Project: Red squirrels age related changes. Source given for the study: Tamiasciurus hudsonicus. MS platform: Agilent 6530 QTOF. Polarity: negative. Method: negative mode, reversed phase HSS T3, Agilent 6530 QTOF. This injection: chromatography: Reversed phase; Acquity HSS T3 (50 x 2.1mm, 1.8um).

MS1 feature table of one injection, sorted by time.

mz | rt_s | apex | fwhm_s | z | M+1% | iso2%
871.862 | 586 | 6.2e3 | 4 | 2 | 95 | -
189.113 | 586 | 4.6e3 | 5 | - | - | -
882.849 | 586 | 1.4e3 | 5 | 2 | 110 | -
205.839 | 589 | 2.6e3 | 46 | - | - | -
379.161 | 591 | 1.6e3 | 6 | - | - | -
946.885 | 592 | 2.9e3 | 5 | 2 | 101 | -
660.281 | 592 | 1.8e3 | 5 | 2 | 66 | -
257.819 | 595 | 2.6e3 | 60 | - | - | -
994.425 | 596 | 2.0e3 | 4 | 1 | 54 | 25
940.453 | 598 | 2.4e3 | 5 | 1 | 55 | 21
255.822 | 602 | 2.8e3 | 54 | - | - | -
242.945 | 602 | 1.4e3 | 13 | - | - | -
973.991 | 603 | 1.8e3 | 5 | 2 | 93 | -
828.801 | 605 | 1.6e3 | 4 | 2 | 73 | -
817.810 | 605 | 4.4e3 | 5 | 2 | 85 | -
323.074 | 606 | 2.2e3 | 4 | 1 | 21 | -
160.842 | 606 | 6.1e3 | 12 | - | - | -
758.377 | 606 | 3.1e3 | 5 | 1 | 43 | -
651.283 | 608 | 1.5e3 | 5 | 2 | 79 | -
633.295 | 609 | 5.8e3 | 5 | 2 | 75 | -
615.307 | 609 | 7.1e3 | 5 | 2 | 64 | -
663.298 | 610 | 1.5e3 | 5 | 1 | 52 | -
256.955 | 610 | 1.9e3 | 7 | - | - | -
189.113 | 611 | 7.9e3 | 5 | 1 | 11 | -
205.840 | 615 | 2.2e3 | 7 | - | - | -
902.453 | 619 | 4.1e3 | 7 | 1 | 55 | -
181.087 | 619 | 2.4e3 | 5 | - | - | -
145.087 | 619 | 1.9e3 | 6 | - | - | -
193.050 | 622 | 2.0e3 | 6 | - | - | -
962.436 | 623 | 2.4e3 | 5 | 1 | 48 | -
757.830 | 628 | 2.2e3 | 5 | 2 | 83 | -
612.744 | 631 | 1.9e3 | 5 | 2 | 73 | -
242.943 | 633 | 1.5e3 | 6 | - | - | -
425.148 | 634 | 1.8e3 | 4 | 1 | 17 | -
269.150 | 635 | 4.8e3 | 6 | 1 | 17 | -
188.071 | 636 | 2.0e3 | 5 | - | - | -
215.037 | 638 | 2.2e3 | 35 | - | - | -
203.129 | 639 | 1.5e3 | 6 | - | - | -
604.315 | 642 | 2.9e3 | 4 | 2 | 54 | -
169.123 | 646 | 2.6e3 | 6 | - | - | -
294.113 | 646 | 2.1e3 | 7 | - | - | -
205.839 | 647 | 2.8e3 | 61 | - | - | -
213.113 | 647 | 1.6e3 | 6 | - | - | -
589.231 | 648 | 1.5e3 | 8 | 1 | 37 | -
785.812 | 648 | 5.4e3 | 5 | 2 | 78 | -
317.114 | 649 | 3.9e3 | 5 | - | - | -
487.306 | 650 | 1.8e3 | 8 | - | - | -
259.027 | 652 | 2.4e3 | 12 | - | - | -
363.181 | 654 | 1.5e3 | 4 | - | - | -
209.079 | 656 | 3.5e3 | 5 | 1 | 16 | -
926.374 | 657 | 3.2e3 | 4 | 1 | 45 | 23
411.131 | 659 | 1.8e3 | 24 | 1 | 26 | -
775.315 | 661 | 4.3e3 | 5 | 2 | 86 | -
688.782 | 661 | 2.2e3 | 5 | 2 | 68 | -
242.945 | 662 | 1.5e3 | 39 | - | - | -
140.986 | 663 | 3.4e3 | 547 | - | - | -
389.091 | 666 | 2.4e3 | 6 | 1 | 21 | -
485.166 | 668 | 5.2e3 | 5 | 1 | 29 | -
599.251 | 670 | 2.2e3 | 7 | 1 | 39 | -
164.927 | 671 | 1.9e3 | 163 | - | - | -
203.128 | 673 | 3.9e3 | 5 | 1 | 20 | -
273.124 | 674 | 2.0e3 | 5 | 1 | 26 | -
317.114 | 674 | 6.0e3 | 5 | 1 | 19 | -
393.155 | 675 | 2.6e3 | 6 | 1 | 27 | -
171.102 | 676 | 5.5e3 | 8 | 1 | 11 | -
699.859 | 680 | 4.1e3 | 5 | 2 | 90 | -
666.864 | 680 | 1.7e3 | 4 | 2 | 64 | -
681.871 | 680 | 9.5e3 | 5 | 2 | 86 | -
249.026 | 682 | 1.7e3 | 10 | - | - | -
383.154 | 682 | 4.2e3 | 9 | 1 | 23 | -
317.114 | 689 | 3.8e3 | 4 | 1 | 21 | -
237.023 | 689 | 3.1e3 | 20 | - | - | -
273.124 | 689 | 1.9e3 | 5 | - | - | -
345.155 | 700 | 9.4e3 | 5 | 1 | 19 | 6
223.108 | 702 | 2.0e3 | 5 | - | - | -
331.130 | 703 | 3.6e3 | 5 | 1 | 23 | -
803.394 | 705 | 3.4e3 | 5 | - | - | -
982.989 | 705 | 3.4e3 | 3 | 1 | 23 | -
68.997 | 705 | 1.7e3 | 7 | - | - | -
520.910 | 705 | 1.5e3 | 2 | - | - | -
248.961 | 705 | 2.1e3 | 10 | - | - | -
804.395 | 706 | 1.7e3 | 5 | 1 | 28 | -
242.945 | 707 | 1.7e3 | 39 | - | - | -
227.038 | 708 | 2.4e3 | 21 | 1 | 13 | -
345.156 | 714 | 3.6e3 | 5 | 1 | 19 | -
132.867 | 714 | 1.8e3 | 436 | - | - | -
227.088 | 715 | 2.1e3 | 4 | - | - | -
405.177 | 715 | 3.0e3 | 5 | 1 | 30 | -
544.254 | 716 | 4.4e3 | 5 | 2 | 71 | -
361.224 | 716 | 3.4e3 | 7 | 1 | 23 | -
162.839 | 717 | 6.0e3 | 28 | - | - | -
160.842 | 718 | 6.1e3 | 9 | - | - | -
164.835 | 718 | 2.0e3 | 8 | - | - | -
421.060 | 718 | 1.6e3 | 10 | 1 | 28 | -
209.081 | 719 | 7.3e3 | 5 | 1 | 14 | -
255.113 | 720 | 5.1e3 | 5 | - | - | -
309.129 | 720 | 1.5e3 | 7 | - | - | -
251.092 | 721 | 2.2e3 | 5 | - | - | -
221.945 | 721 | 1.4e3 | 6 | - | - | -
439.162 | 724 | 2.5e3 | 5 | 1 | 29 | -
